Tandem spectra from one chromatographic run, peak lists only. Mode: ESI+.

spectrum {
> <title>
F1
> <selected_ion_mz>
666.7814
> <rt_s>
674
mass & Abund \\
115.965 & 10 \\
117.959 & 5 \\
186.125 & 4 \\
365.145 & 4 \\
648.111 & 4 \\
663.471 & 16 \\
664.471 & 19 \\
666.782 & 100 \\
}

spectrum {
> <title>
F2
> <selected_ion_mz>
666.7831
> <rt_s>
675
mass & Abund \\
117.959 & 6 \\
233.174 & 4 \\
313.198 & 4 \\
380.248 & 3 \\
447.293 & 5 \\
496.326 & 5 \\
563.374 & 3 \\
663.476 & 12 \\
664.471 & 15 \\
666.781 & 100 \\
}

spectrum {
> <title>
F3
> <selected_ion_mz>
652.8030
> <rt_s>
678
mass & Abund \\
108.087 & 11 \\
117.093 & 8 \\
137.107 & 9 \\
175.132 & 7 \\
233.181 & 9 \\
337.106 & 100 \\
338.112 & 17 \\
621.415 & 7 \\
649.464 & 10 \\
650.576 & 9 \\
}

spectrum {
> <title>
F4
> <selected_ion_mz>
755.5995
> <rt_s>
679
mass & Abund \\
175.134 & 11 \\
351.228 & 11 \\
409.268 & 12 \\
409.770 & 11 \\
438.286 & 15 \\
447.291 & 9 \\
467.312 & 16 \\
496.328 & 14 \\
525.350 & 10 \\
755.603 & 100 \\
}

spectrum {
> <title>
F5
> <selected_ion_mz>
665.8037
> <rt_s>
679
mass & Abund \\
117.960 & 13 \\
371.244 & 18 \\
409.262 & 16 \\
438.287 & 18 \\
447.301 & 15 \\
467.311 & 16 \\
496.337 & 12 \\
505.333 & 13 \\
663.464 & 100 \\
663.540 & 11 \\
}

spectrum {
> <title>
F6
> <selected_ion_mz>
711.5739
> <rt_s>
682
mass & Abund \\
366.139 & 2 \\
667.462 & 2 \\
708.169 & 2 \\
708.497 & 2 \\
709.172 & 3 \\
709.498 & 2 \\
709.591 & 3 \\
709.728 & 3 \\
709.988 & 4 \\
711.577 & 100 \\
}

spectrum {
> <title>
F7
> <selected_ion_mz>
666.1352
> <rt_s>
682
mass & Abund \\
267.126 & 23 \\
380.250 & 21 \\
438.295 & 26 \\
447.295 & 50 \\
467.311 & 28 \\
496.325 & 23 \\
563.376 & 30 \\
663.472 & 100 \\
663.557 & 21 \\
664.470 & 40 \\
}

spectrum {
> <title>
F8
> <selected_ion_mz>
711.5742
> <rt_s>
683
mass & Abund \\
337.107 & 3 \\
667.453 & 4 \\
667.791 & 3 \\
708.173 & 2 \\
708.497 & 2 \\
709.163 & 4 \\
709.486 & 2 \\
709.742 & 3 \\
709.983 & 5 \\
711.575 & 100 \\
}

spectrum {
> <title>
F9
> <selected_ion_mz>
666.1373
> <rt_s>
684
mass & Abund \\
267.123 & 40 \\
409.269 & 25 \\
439.206 & 58 \\
495.267 & 100 \\
496.272 & 62 \\
551.327 & 77 \\
552.329 & 29 \\
607.387 & 41 \\
663.477 & 81 \\
664.471 & 35 \\
}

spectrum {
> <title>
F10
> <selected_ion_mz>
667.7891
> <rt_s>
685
mass & Abund \\
496.269 & 1 \\
552.333 & 1 \\
667.789 & 100 \\
}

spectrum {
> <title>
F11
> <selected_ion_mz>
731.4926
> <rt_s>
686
mass & Abund \\
69.045 & 10 \\
495.265 & 5 \\
686.441 & 21 \\
687.443 & 100 \\
688.450 & 17 \\
691.416 & 6 \\
}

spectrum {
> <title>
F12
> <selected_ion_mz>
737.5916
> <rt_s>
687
mass & Abund \\
245.033 & 2 \\
263.044 & 2 \\
286.062 & 2 \\
619.480 & 1 \\
653.403 & 2 \\
667.788 & 2 \\
735.572 & 2 \\
736.058 & 2 \\
737.592 & 100 \\
}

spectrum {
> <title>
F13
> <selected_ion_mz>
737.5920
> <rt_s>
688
mass & Abund \\
642.453 & 2 \\
667.453 & 3 \\
667.798 & 2 \\
734.827 & 2 \\
737.592 & 100 \\
}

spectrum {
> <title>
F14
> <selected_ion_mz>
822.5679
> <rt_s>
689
mass & Abund \\
687.460 & 3 \\
764.191 & 9 \\
764.522 & 12 \\
764.860 & 4 \\
765.207 & 3 \\
822.564 & 100 \\
}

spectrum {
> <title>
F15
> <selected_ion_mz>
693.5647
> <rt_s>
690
mass & Abund \\
115.964 & 3 \\
337.100 & 2 \\
667.455 & 12 \\
667.788 & 20 \\
668.125 & 13 \\
668.456 & 3 \\
691.465 & 3 \\
691.553 & 3 \\
691.798 & 3 \\
693.564 & 100 \\
}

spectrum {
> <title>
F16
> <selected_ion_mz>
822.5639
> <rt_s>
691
mass & Abund \\
216.924 & 3 \\
667.462 & 2 \\
764.184 & 5 \\
764.857 & 7 \\
765.194 & 3 \\
822.567 & 100 \\
}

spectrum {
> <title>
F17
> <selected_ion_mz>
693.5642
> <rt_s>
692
mass & Abund \\
667.407 & 2 \\
667.452 & 5 \\
667.789 & 13 \\
668.120 & 5 \\
668.457 & 2 \\
668.798 & 2 \\
691.466 & 4 \\
691.571 & 2 \\
691.792 & 3 \\
693.565 & 100 \\
}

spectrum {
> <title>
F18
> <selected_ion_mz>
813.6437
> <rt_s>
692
mass & Abund \\
467.306 & 2 \\
583.898 & 1 \\
641.928 & 2 \\
667.794 & 1 \\
764.852 & 1 \\
813.644 & 100 \\
}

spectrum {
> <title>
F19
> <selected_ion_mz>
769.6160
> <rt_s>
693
mass & Abund \\
158.964 & 1 \\
706.625 & 1 \\
765.864 & 3 \\
767.607 & 3 \\
769.618 & 100 \\
}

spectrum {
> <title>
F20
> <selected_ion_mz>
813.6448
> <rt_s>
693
mass & Abund \\
132.988 & 1 \\
351.229 & 2 \\
525.849 & 1 \\
583.388 & 2 \\
667.808 & 1 \\
764.528 & 2 \\
811.313 & 1 \\
813.644 & 100 \\
}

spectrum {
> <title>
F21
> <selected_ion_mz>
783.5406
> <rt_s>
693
mass & Abund \\
667.467 & 3 \\
764.207 & 8 \\
764.520 & 8 \\
764.867 & 8 \\
765.200 & 3 \\
765.878 & 3 \\
781.194 & 7 \\
781.616 & 10 \\
783.538 & 100 \\
}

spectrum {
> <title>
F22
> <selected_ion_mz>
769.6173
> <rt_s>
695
mass & Abund \\
216.921 & 1 \\
226.951 & 1 \\
765.525 & 1 \\
765.863 & 2 \\
766.613 & 1 \\
767.608 & 1 \\
767.647 & 1 \\
769.617 & 100 \\
}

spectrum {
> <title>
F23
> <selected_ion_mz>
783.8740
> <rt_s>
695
mass & Abund \\
200.952 & 2 \\
687.137 & 4 \\
764.191 & 6 \\
764.534 & 9 \\
765.189 & 4 \\
781.142 & 2 \\
781.200 & 3 \\
781.616 & 5 \\
782.191 & 3 \\
783.874 & 100 \\
}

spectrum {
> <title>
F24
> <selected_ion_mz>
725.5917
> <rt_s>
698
mass & Abund \\
218.924 & 1 \\
226.950 & 1 \\
667.462 & 1 \\
685.442 & 5 \\
686.443 & 3 \\
686.800 & 1 \\
687.461 & 1 \\
688.144 & 1 \\
723.587 & 2 \\
725.592 & 100 \\
}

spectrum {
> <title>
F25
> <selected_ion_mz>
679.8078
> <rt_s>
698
mass & Abund \\
337.108 & 31 \\
365.136 & 100 \\
389.249 & 34 \\
409.266 & 29 \\
438.289 & 45 \\
438.794 & 28 \\
447.294 & 42 \\
496.332 & 27 \\
525.354 & 28 \\
677.447 & 30 \\
}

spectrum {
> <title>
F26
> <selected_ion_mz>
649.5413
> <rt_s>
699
mass & Abund \\
90.978 & 2 \\
129.986 & 2 \\
226.952 & 1 \\
333.205 & 2 \\
337.105 & 15 \\
338.109 & 2 \\
646.502 & 1 \\
647.449 & 2 \\
647.522 & 3 \\
649.539 & 100 \\
}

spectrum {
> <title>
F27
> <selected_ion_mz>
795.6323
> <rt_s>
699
mass & Abund \\
129.990 & 1 \\
158.963 & 1 \\
686.802 & 1 \\
687.125 & 1 \\
795.633 & 100 \\
}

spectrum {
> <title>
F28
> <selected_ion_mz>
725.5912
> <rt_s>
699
mass & Abund \\
90.979 & 1 \\
685.435 & 2 \\
686.450 & 1 \\
686.799 & 1 \\
687.139 & 1 \\
723.583 & 1 \\
725.592 & 100 \\
}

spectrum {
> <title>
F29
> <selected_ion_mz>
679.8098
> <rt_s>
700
mass & Abund \\
337.105 & 65 \\
342.219 & 38 \\
365.138 & 100 \\
380.247 & 56 \\
409.269 & 52 \\
438.289 & 81 \\
438.789 & 50 \\
467.312 & 39 \\
496.331 & 46 \\
525.351 & 38 \\
}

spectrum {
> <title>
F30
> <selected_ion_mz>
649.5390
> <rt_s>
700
mass & Abund \\
158.965 & 1 \\
216.923 & 1 \\
337.107 & 15 \\
338.110 & 2 \\
647.426 & 1 \\
647.522 & 4 \\
647.776 & 2 \\
649.539 & 100 \\
}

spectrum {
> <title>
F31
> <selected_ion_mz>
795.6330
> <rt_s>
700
mass & Abund \\
80.948 & 1 \\
216.924 & 1 \\
226.953 & 1 \\
265.964 & 1 \\
686.796 & 1 \\
687.135 & 2 \\
795.632 & 100 \\
}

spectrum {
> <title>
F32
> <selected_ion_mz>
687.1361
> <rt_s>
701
mass & Abund \\
685.437 & 1 \\
687.136 & 100 \\
}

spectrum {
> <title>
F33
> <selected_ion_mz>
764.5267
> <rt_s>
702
mass & Abund \\
226.952 & 6 \\
686.802 & 9 \\
687.138 & 8 \\
687.479 & 5 \\
764.526 & 100 \\
}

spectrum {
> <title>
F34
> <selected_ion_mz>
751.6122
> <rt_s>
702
mass & Abund \\
90.977 & 1 \\
216.924 & 1 \\
686.786 & 1 \\
687.135 & 3 \\
687.468 & 1 \\
688.166 & 1 \\
749.595 & 3 \\
751.607 & 100 \\
}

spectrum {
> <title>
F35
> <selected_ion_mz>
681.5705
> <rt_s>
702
mass & Abund \\
337.105 & 13 \\
365.136 & 32 \\
380.251 & 12 \\
409.268 & 15 \\
438.291 & 26 \\
447.292 & 14 \\
467.311 & 25 \\
496.332 & 17 \\
525.352 & 11 \\
681.565 & 100 \\
}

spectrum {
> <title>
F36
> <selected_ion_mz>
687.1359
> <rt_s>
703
mass & Abund \\
685.436 & 1 \\
687.137 & 100 \\
}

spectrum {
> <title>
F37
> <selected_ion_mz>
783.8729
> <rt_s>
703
mass & Abund \\
226.953 & 2 \\
337.107 & 1 \\
686.804 & 1 \\
687.142 & 2 \\
687.475 & 1 \\
764.195 & 2 \\
781.192 & 2 \\
781.645 & 2 \\
782.186 & 2 \\
783.872 & 100 \\
}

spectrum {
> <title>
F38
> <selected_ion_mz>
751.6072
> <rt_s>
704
mass & Abund \\
686.804 & 2 \\
687.471 & 1 \\
687.800 & 1 \\
749.614 & 1 \\
751.606 & 100 \\
}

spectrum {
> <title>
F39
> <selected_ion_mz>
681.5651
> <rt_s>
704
mass & Abund \\
337.104 & 6 \\
365.137 & 13 \\
389.251 & 6 \\
409.265 & 8 \\
438.288 & 8 \\
447.293 & 5 \\
467.308 & 8 \\
496.327 & 8 \\
525.351 & 7 \\
681.564 & 100 \\
}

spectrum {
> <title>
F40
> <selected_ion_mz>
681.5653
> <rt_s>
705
mass & Abund \\
365.135 & 9 \\
380.247 & 5 \\
409.270 & 6 \\
438.291 & 4 \\
438.787 & 3 \\
447.293 & 5 \\
467.310 & 6 \\
496.325 & 3 \\
554.371 & 3 \\
681.565 & 100 \\
}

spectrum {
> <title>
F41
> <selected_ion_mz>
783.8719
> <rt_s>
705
mass & Abund \\
90.977 & 1 \\
226.954 & 2 \\
686.801 & 2 \\
687.141 & 1 \\
687.464 & 1 \\
764.521 & 1 \\
781.203 & 1 \\
781.628 & 2 \\
782.185 & 1 \\
783.871 & 100 \\
}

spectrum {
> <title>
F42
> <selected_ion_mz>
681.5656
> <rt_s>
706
mass & Abund \\
337.107 & 2 \\
365.137 & 3 \\
380.247 & 2 \\
409.268 & 3 \\
438.288 & 3 \\
447.294 & 2 \\
467.307 & 2 \\
496.331 & 2 \\
554.373 & 2 \\
681.566 & 100 \\
}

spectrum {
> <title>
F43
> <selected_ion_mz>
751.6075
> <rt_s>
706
mass & Abund \\
686.802 & 1 \\
687.135 & 1 \\
687.469 & 1 \\
749.616 & 1 \\
751.608 & 100 \\
}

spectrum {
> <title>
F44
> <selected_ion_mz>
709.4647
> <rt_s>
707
mass & Abund \\
686.801 & 79 \\
687.136 & 87 \\
687.472 & 51 \\
687.804 & 28 \\
705.816 & 16 \\
706.143 & 26 \\
706.480 & 32 \\
706.818 & 18 \\
707.495 & 16 \\
707.581 & 100 \\
}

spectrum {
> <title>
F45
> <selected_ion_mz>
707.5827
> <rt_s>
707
mass & Abund \\
129.989 & 3 \\
365.138 & 14 \\
686.800 & 80 \\
687.137 & 78 \\
687.468 & 52 \\
687.804 & 22 \\
688.137 & 4 \\
705.475 & 41 \\
705.810 & 46 \\
707.579 & 100 \\
}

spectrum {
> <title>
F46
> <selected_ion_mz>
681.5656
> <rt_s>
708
mass & Abund \\
337.104 & 1 \\
365.140 & 2 \\
366.145 & 1 \\
380.246 & 1 \\
409.270 & 2 \\
438.288 & 2 \\
496.329 & 1 \\
525.350 & 1 \\
679.461 & 1 \\
681.565 & 100 \\
}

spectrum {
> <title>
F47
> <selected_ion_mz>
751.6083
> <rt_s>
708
mass & Abund \\
226.949 & 1 \\
629.454 & 1 \\
686.804 & 1 \\
687.148 & 1 \\
687.469 & 1 \\
749.609 & 1 \\
749.824 & 1 \\
751.607 & 100 \\
}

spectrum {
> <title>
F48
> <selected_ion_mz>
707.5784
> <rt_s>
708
mass & Abund \\
365.136 & 5 \\
686.802 & 27 \\
687.135 & 27 \\
687.469 & 16 \\
687.809 & 4 \\
688.137 & 3 \\
705.474 & 19 \\
705.568 & 3 \\
705.810 & 18 \\
707.581 & 100 \\
}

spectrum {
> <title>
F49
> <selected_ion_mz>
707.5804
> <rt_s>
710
mass & Abund \\
365.135 & 3 \\
686.801 & 15 \\
687.135 & 13 \\
687.469 & 9 \\
687.808 & 3 \\
688.137 & 2 \\
705.478 & 14 \\
705.568 & 2 \\
705.811 & 14 \\
707.580 & 100 \\
}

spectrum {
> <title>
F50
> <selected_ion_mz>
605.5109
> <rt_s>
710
mass & Abund \\
90.978 & 8 \\
129.988 & 6 \\
158.960 & 3 \\
226.950 & 5 \\
265.963 & 4 \\
603.487 & 4 \\
605.512 & 100 \\
}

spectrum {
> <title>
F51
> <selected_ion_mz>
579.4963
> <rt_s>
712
mass & Abund \\
158.966 & 4 \\
175.036 & 4 \\
576.417 & 15 \\
577.423 & 10 \\
579.496 & 100 \\
}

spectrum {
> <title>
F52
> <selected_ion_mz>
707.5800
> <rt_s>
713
mass & Abund \\
216.924 & 1 \\
365.139 & 1 \\
686.803 & 5 \\
687.136 & 6 \\
687.468 & 3 \\
687.805 & 2 \\
705.477 & 8 \\
705.813 & 9 \\
705.999 & 1 \\
707.580 & 100 \\
}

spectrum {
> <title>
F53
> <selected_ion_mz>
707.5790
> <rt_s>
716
mass & Abund \\
365.136 & 2 \\
686.804 & 3 \\
687.134 & 4 \\
687.470 & 3 \\
687.807 & 1 \\
704.524 & 1 \\
705.477 & 9 \\
705.813 & 11 \\
705.909 & 1 \\
707.580 & 100 \\
}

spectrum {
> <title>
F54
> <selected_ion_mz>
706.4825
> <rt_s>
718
mass & Abund \\
129.985 & 1 \\
226.955 & 1 \\
233.075 & 1 \\
365.137 & 2 \\
380.252 & 1 \\
686.801 & 2 \\
687.127 & 1 \\
687.468 & 1 \\
687.808 & 1 \\
706.483 & 100 \\
}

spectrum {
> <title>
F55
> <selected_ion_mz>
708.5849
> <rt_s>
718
mass & Abund \\
705.476 & 5 \\
705.812 & 7 \\
706.149 & 87 \\
706.484 & 100 \\
706.817 & 66 \\
708.584 & 20 \\
}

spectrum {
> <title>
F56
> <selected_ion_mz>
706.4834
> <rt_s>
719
mass & Abund \\
365.136 & 1 \\
686.794 & 1 \\
687.133 & 1 \\
706.484 & 100 \\
}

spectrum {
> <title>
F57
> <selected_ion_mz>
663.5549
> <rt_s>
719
mass & Abund \\
158.963 & 1 \\
663.555 & 100 \\
}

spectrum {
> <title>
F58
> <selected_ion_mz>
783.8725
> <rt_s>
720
mass & Abund \\
129.990 & 1 \\
216.923 & 1 \\
226.951 & 1 \\
781.554 & 1 \\
782.183 & 1 \\
782.305 & 1 \\
783.873 & 100 \\
}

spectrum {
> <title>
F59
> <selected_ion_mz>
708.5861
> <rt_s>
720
mass & Abund \\
706.149 & 86 \\
706.483 & 100 \\
706.817 & 61 \\
708.586 & 9 \\
}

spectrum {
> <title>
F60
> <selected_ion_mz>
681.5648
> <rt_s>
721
mass & Abund \\
158.967 & 3 \\
216.925 & 8 \\
226.953 & 4 \\
337.107 & 15 \\
365.138 & 26 \\
366.142 & 5 \\
670.457 & 3 \\
679.454 & 4 \\
679.590 & 5 \\
681.565 & 100 \\
}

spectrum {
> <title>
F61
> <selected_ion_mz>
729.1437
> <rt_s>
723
mass & Abund \\
206.900 & 7 \\
216.921 & 8 \\
226.953 & 9 \\
706.149 & 79 \\
706.482 & 100 \\
706.817 & 91 \\
707.154 & 28 \\
707.489 & 6 \\
725.506 & 6 \\
725.595 & 8 \\
}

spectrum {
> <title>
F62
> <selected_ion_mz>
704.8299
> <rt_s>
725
mass & Abund \\
90.978 & 35 \\
216.923 & 100 \\
218.922 & 26 \\
249.917 & 22 \\
365.137 & 40 \\
366.136 & 22 \\
380.249 & 36 \\
621.419 & 22 \\
679.459 & 36 \\
702.399 & 24 \\
}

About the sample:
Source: Homo sapiens
Acquired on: maXis
Method: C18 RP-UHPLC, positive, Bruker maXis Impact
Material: rectal swab
Treatment: after probiotic supplement
Clinical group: pregnant
Project: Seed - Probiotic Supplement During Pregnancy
